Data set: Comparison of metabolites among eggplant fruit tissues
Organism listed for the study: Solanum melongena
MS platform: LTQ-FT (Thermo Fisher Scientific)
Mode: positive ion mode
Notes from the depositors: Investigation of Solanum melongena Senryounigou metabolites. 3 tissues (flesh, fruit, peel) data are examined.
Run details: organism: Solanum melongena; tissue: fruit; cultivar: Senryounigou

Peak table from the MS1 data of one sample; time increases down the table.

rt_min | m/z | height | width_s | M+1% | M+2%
44.42 | 188.017 | 9.1e2 | 92 | - | -
44.46 | 726.508 | 1.4e3 | 117 | - | -
44.46 | 1141.709 | 9.0e2 | 21 | - | -
44.46 | 376.009 | 5.3e2 | 21 | - | -
44.51 | 1123.592 | 1.8e3 | 84 | - | -
44.51 | 338.334 | 1.4e3 | 30 | - | -
44.51 | 559.353 | 1.2e3 | 143 | - | -
44.51 | 380.022 | 1.0e3 | 94 | - | -
44.51 | 811.373 | 9.2e2 | 62 | - | -
44.51 | 1133.577 | 6.9e2 | 13 | - | -
44.51 | 1103.581 | 6.0e2 | 32 | - | -
44.51 | 235.189 | 5.8e2 | 51 | - | -
44.55 | 1124.710 | 2.8e3 | 66 | - | -
44.55 | 743.509 | 1.4e3 | 27 | - | -
44.55 | 688.500 | 1.3e3 | 51 | - | -
44.55 | 551.331 | 7.2e2 | 19 | - | -
44.60 | 699.496 | 1.2e3 | 39 | - | -
44.60 | 1124.766 | 9.9e2 | 88 | - | -
44.60 | 379.029 | 7.0e2 | 38 | - | -
44.64 | 609.269 | 1.2e3 | 41 | - | -
44.64 | 810.893 | 9.0e2 | 49 | 79 | -
44.69 | 540.947 | 2.9e3 | 105 | - | -
44.69 | 1494.704 | 1.2e3 | 19 | - | -
44.69 | 1140.565 | 8.1e2 | 44 | - | -
44.73 | 1123.862 | 5.7e2 | 56 | - | -
44.78 | 338.336 | 1.3e3 | 16 | - | -
44.78 | 958.647 | 1.1e3 | 43 | - | -
44.78 | 727.511 | 1.1e3 | 25 | - | -
44.78 | 1102.829 | 8.0e2 | 30 | - | -
44.82 | 235.176 | 2.7e3 | 58 | - | -
44.82 | 117.590 | 1.0e3 | 14 | - | -
44.82 | 117.589 | 7.2e2 | 82 | - | -
44.82 | 610.299 | 5.8e2 | 33 | - | -
44.82 | 378.006 | 4.8e2 | 22 | - | -
44.87 | 236.185 | 1.8e3 | 33 | - | -
44.87 | 541.282 | 1.8e3 | 83 | - | -
44.87 | 810.394 | 1.1e3 | 84 | - | -
44.87 | 810.850 | 9.3e2 | 33 | - | -
44.87 | 1120.788 | 6.3e2 | 28 | - | -
44.92 | 469.337 | 4.9e2 | 25 | - | -
44.97 | 551.854 | 1.7e3 | 68 | - | -
44.97 | 810.326 | 8.0e2 | 128 | - | -
44.97 | 1101.827 | 7.2e2 | 31 | - | -
45.01 | 378.039 | 2.9e3 | 17 | - | -
45.01 | 1123.781 | 1.4e3 | 75 | - | -
45.01 | 236.178 | 6.4e2 | 64 | - | -
45.06 | 1125.713 | 1.2e3 | 39 | - | -
45.06 | 762.529 | 5.8e2 | 20 | - | -
45.06 | 1103.754 | 5.5e2 | 48 | - | -
45.11 | 1140.707 | 1.2e3 | 19 | - | -
45.11 | 610.247 | 4.8e2 | 34 | - | -
45.15 | 1124.738 | 1.4e3 | 122 | - | -
45.15 | 1118.855 | 1.2e3 | 45 | - | -
45.15 | 1123.432 | 7.1e2 | 28 | - | -
45.15 | 551.330 | 6.0e2 | 28 | - | -
45.20 | 376.019 | 1.9e3 | 20 | - | -
45.25 | 540.612 | 3.4e3 | 148 | - | -
45.25 | 378.016 | 2.2e3 | 45 | - | -
45.25 | 378.051 | 1.0e3 | 45 | - | -
45.25 | 380.014 | 6.7e2 | 108 | - | -
45.25 | 687.463 | 5.0e2 | 22 | - | -
45.29 | 469.354 | 2.5e3 | 75 | - | -
45.29 | 740.459 | 1.1e3 | 22 | - | -
45.34 | 1133.656 | 9.5e2 | 152 | - | -
45.34 | 377.032 | 7.9e2 | 111 | - | -
45.34 | 743.450 | 7.5e2 | 39 | - | -
45.34 | 117.589 | 7.4e2 | 70 | - | -
45.39 | 1101.639 | 1.2e3 | 58 | - | -
45.39 | 304.644 | 5.5e2 | 14 | - | -
45.43 | 743.508 | 8.9e2 | 42 | - | -
45.43 | 724.491 | 8.1e2 | 14 | - | -
45.43 | 610.233 | 7.4e2 | 34 | - | -
45.43 | 379.045 | 6.2e2 | 81 | - | -
45.43 | 685.502 | 6.0e2 | 22 | - | -
45.43 | 569.826 | 4.7e2 | 17 | - | -
45.48 | 1118.776 | 2.4e3 | 73 | - | -
45.48 | 1123.593 | 1.4e3 | 37 | - | -
45.48 | 810.942 | 1.1e3 | 97 | - | -
45.48 | 811.375 | 1.0e3 | 67 | - | -
45.48 | 810.827 | 6.7e2 | 48 | - | -
45.48 | 1118.577 | 6.5e2 | 22 | - | -
45.53 | 1124.711 | 2.5e3 | 42 | - | -
45.53 | 1118.630 | 1.3e3 | 20 | - | -
45.53 | 1119.556 | 7.5e2 | 37 | - | -
45.53 | 235.189 | 7.5e2 | 59 | - | -
45.58 | 236.184 | 2.9e3 | 67 | - | -
45.58 | 378.039 | 2.9e3 | 17 | - | -
45.58 | 381.036 | 2.4e3 | 192 | - | -
45.58 | 1120.756 | 1.4e3 | 39 | - | -
45.58 | 559.845 | 5.1e2 | 25 | - | -
45.62 | 1147.758 | 9.4e2 | 72 | - | -
45.62 | 610.311 | 6.3e2 | 42 | - | -
45.62 | 625.248 | 6.0e2 | 23 | - | -
45.67 | 1133.710 | 1.3e3 | 70 | - | -
45.67 | 626.280 | 6.9e2 | 20 | - | -
45.71 | 1494.693 | 1.2e3 | 50 | - | -
45.71 | 1118.598 | 9.9e2 | 124 | - | -
45.71 | 1135.749 | 9.4e2 | 67 | - | -
45.76 | 810.349 | 8.6e2 | 116 | - | -
45.76 | 1124.820 | 7.8e2 | 42 | - | -
